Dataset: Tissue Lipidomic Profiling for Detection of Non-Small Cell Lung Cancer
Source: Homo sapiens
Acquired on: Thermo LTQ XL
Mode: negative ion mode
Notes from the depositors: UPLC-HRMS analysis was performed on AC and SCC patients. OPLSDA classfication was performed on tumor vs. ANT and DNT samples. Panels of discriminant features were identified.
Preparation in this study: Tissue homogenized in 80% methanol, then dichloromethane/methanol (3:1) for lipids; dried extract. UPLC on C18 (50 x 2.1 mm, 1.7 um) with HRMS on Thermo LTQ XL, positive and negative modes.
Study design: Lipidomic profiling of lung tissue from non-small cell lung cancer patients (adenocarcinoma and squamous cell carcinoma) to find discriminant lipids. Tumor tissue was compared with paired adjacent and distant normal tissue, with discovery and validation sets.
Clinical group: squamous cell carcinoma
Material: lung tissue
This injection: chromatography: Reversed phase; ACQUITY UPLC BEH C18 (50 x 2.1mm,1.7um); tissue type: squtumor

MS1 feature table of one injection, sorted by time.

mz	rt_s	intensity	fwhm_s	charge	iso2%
148.0141	94	1.1e5	37	-	-
179.0453	94	1.1e5	27	-	-
532.9258	94	9.4e4	80	-	-
173.0348	94	9.4e4	84	-	-
174.0116	94	9.1e4	10	-	-
326.2704	94	8.2e4	12	-	-
219.0671	94	7.9e4	39	-	-
200.0569	94	7.2e4	36	-	-
151.0601	95	5.2e5	260	-	-
537.4163	95	2.3e5	19	-	-
325.0948	95	1.8e5	21	-	-
381.2319	95	1.6e5	12	-	-
121.0030	95	1.5e5	61	-	-
463.3432	95	1.5e5	14	-	-
265.0557	95	1.4e5	21	-	-
517.3915	95	1.4e5	21	-	-
196.0622	95	1.4e5	200	-	-
196.0509	95	1.3e5	30	-	-
212.0571	95	1.3e5	28	-	-
173.0812	95	1.2e5	65	-	-
339.2543	95	1.2e5	12	-	-
154.0400	95	1.2e5	233	-	-
1029.6915	95	1.1e5	7	-	-
169.0146	95	1.1e5	88	-	-
110.0234	95	1.1e5	39	-	-
213.0774	95	1.0e5	35	-	-
372.2580	95	1.0e5	7	-	-
266.0395	95	1.0e5	26	-	-
203.0566	95	9.3e4	93	-	-
277.0734	95	9.2e4	26	-	-
198.0778	95	9.1e4	105	-	-
187.0371	95	8.4e4	12	-	-
208.0510	95	8.1e4	41	-	-
166.0137	95	8.0e4	33	-	-
205.0513	95	7.7e4	68	-	-
178.0613	95	7.3e4	12	-	-
234.0780	95	6.6e4	14	-	-
311.1689	97	5.1e5	12	1	-
231.9313	97	3.3e5	18	-	-
172.0507	97	3.1e5	201	-	-
309.1745	97	2.8e5	16	-	-
265.0735	97	2.6e5	16	-	-
173.0460	97	2.5e5	199	-	-
159.0302	97	2.4e5	72	-	-
120.0781	97	2.3e5	10	-	-
301.0850	97	2.3e5	27	-	-
313.2387	97	2.2e5	12	-	-
664.3956	97	2.1e5	7	-	-
236.1050	97	2.0e5	19	-	-
187.0968	97	2.0e5	264	-	-
458.2947	97	1.7e5	7	-	-
117.0178	97	1.4e5	14	-	-
367.2643	97	1.4e5	16	-	-
175.0613	97	1.4e5	25	-	-
307.0670	97	1.3e5	16	-	-
159.0190	97	1.3e5	66	-	-
221.0822	97	1.2e5	23	-	-
170.0462	97	1.1e5	37	-	-
221.1541	97	1.1e5	11	-	-
225.0413	97	1.0e5	75	-	-
126.0184	97	9.8e4	22	-	-
136.9980	97	8.9e4	28	-	-
191.0566	97	8.9e4	63	-	-
200.0823	97	7.9e4	32	-	-
180.0558	97	7.9e4	59	-	-
225.0776	97	7.4e4	29	-	-
198.0411	97	7.3e4	44	-	-
293.0502	97	7.2e4	25	-	-
145.0032	97	7.1e4	76	-	-
135.9698	97	6.7e4	17	-	-
426.2904	99	4.6e5	12	-	-
342.1294	99	4.4e5	20	-	-
548.2973	99	4.1e5	12	1	-
242.1759	99	3.5e5	14	-	-
158.9744	99	3.5e5	18	-	-
285.2435	99	3.3e5	8	-	-
400.2528	99	3.1e5	10	-	-
518.3388	99	3.0e5	7	-	-
115.9194	99	2.9e5	16	-	-
207.0674	99	2.6e5	21	-	-
489.3212	99	2.4e5	19	-	-
289.0555	99	2.3e5	57	-	-
429.2666	99	2.0e5	11	-	-
471.2771	99	2.0e5	7	-	-
473.2819	99	2.0e5	19	-	-
162.0298	99	1.9e5	31	-	-
289.0727	99	1.9e5	47	-	-
122.0235	99	1.8e5	253	-	-
439.3428	99	1.8e5	12	-	-
260.0581	99	1.8e5	43	-	-
297.1530	99	1.6e5	12	-	-
174.0300	99	1.6e5	32	-	-
337.2058	99	1.6e5	16	-	-
112.9882	99	1.4e5	21	-	-
275.0402	99	1.3e5	50	-	-
421.2272	99	1.2e5	14	-	-
848.4421	99	1.2e5	11	-	-
273.0606	99	1.1e5	59	-	-
114.9885	99	1.1e5	45	-	-
236.0574	99	1.0e5	52	-	-
202.0615	99	1.0e5	57	-	-
300.0885	99	1.0e5	20	-	-
195.0304	99	1.0e5	57	-	-
578.2864	99	9.7e4	12	-	-
115.0194	99	9.3e4	50	-	-
220.0623	99	9.3e4	94	-	-
304.0841	99	8.5e4	7	-	-
210.0778	99	8.3e4	66	-	-
178.0249	99	6.8e4	25	-	-
244.0673	100	5.5e5	21	-	-
531.1739	100	4.2e5	63	-	-
279.2329	100	3.8e5	11	-	-
550.3422	100	3.6e5	9	-	-
185.0461	100	2.9e5	70	-	-
170.0350	100	2.9e5	253	-	-
248.0823	100	2.8e5	20	-	-
169.0510	100	2.7e5	250	-	-
908.9341	100	2.0e5	11	-	-
197.0462	100	1.9e5	210	-	-
146.0236	100	1.8e5	264	-	-
353.2005	100	1.4e5	16	-	-
453.3042	100	1.4e5	19	-	-
157.0397	100	1.4e5	118	-	-
227.0570	100	1.4e5	24	-	-
292.0553	100	1.3e5	45	-	-
862.9259	100	1.3e5	10	-	-
383.3172	100	1.3e5	12	-	-
211.0619	100	1.3e5	95	-	-
545.3507	100	1.2e5	11	-	-
465.3594	100	1.1e5	12	-	-
248.0287	100	1.1e5	59	-	-
180.8587	100	9.1e4	16	-	-
198.0302	100	9.1e4	37	-	-
208.0622	100	9.1e4	76	-	-
103.0387	100	8.8e4	54	-	-
229.0250	100	8.7e4	112	-	-
271.0743	100	8.6e4	23	-	-
206.0714	100	8.3e4	30	-	-
204.0407	100	7.5e4	54	-	-
355.3220	102	4.8e5	9	-	-
354.3016	102	4.0e5	7	-	-
167.0354	102	2.9e5	185	-	-
139.0058	102	2.5e5	18	-	-
620.3941	102	2.3e5	11	-	-
617.3688	102	2.2e5	5	-	-
384.2579	102	1.7e5	7	-	-
183.0668	102	1.7e5	201	-	-
461.1165	102	1.4e5	9	-	-
421.2734	102	1.4e5	25	-	-
189.0410	102	1.4e5	26	-	-
212.0460	102	1.1e5	57	-	-
222.0779	102	8.4e4	64	-	-
131.0702	102	7.1e4	25	-	-
122.0347	104	3.9e5	177	-	-
445.3325	104	3.4e5	12	1	-
145.0510	104	3.0e5	251	-	-
403.2628	104	2.4e5	11	-	-
402.3015	104	2.1e5	6	-	-
164.0455	104	1.7e5	76	-	-
442.3332	104	1.6e5	7	-	-
112.9804	104	1.4e5	49	-	-
177.0297	104	1.3e5	103	-	-
467.3746	104	1.3e5	16	-	-
112.9883	104	1.1e5	25	-	-
215.0569	104	1.1e5	63	-	-
308.0404	104	1.0e5	21	-	-
213.0412	104	9.1e4	107	-	-
275.0691	104	8.3e4	21	-	-
262.0447	104	7.9e4	34	-	-
177.0404	104	7.3e4	43	-	-
155.8731	104	7.2e4	20	-	-
274.0736	104	6.2e4	56	-	-
145.0396	106	1.6e5	252	-	-
532.3411	106	1.5e5	14	-	-
331.0663	106	6.0e4	29	-	-
627.3522	107	2.5e5	10	1	-
278.0393	107	1.6e5	52	-	-
142.0498	107	1.3e5	257	-	-
394.2786	107	1.2e5	9	-	-
236.0285	107	1.1e5	36	-	-
300.2626	107	1.1e5	7	-	-
380.3171	107	7.2e4	7	-	-
496.3412	109	1.7e5	9	-	-
395.2440	109	1.4e5	7	-	-
582.3784	109	1.2e5	10	-	-
141.0447	109	7.2e4	69	-	-
241.0727	109	5.8e4	53	-	-
186.0448	109	5.0e4	11	-	-
532.3024	111	2.3e5	10	-	-
325.2751	111	2.1e5	9	-	-
929.6384	111	2.1e5	8	-	-
646.3926	111	1.8e5	10	1	-
552.3327	111	1.8e5	14	-	-
317.0505	111	1.1e5	56	-	-
166.0401	111	1.0e5	111	-	-
945.6333	111	9.7e4	7	1	-
562.2924	111	8.0e4	11	-	-
226.0729	111	7.1e4	16	-	-
594.2729	111	7.0e4	7	-	-
257.8421	111	6.8e4	24	-	-
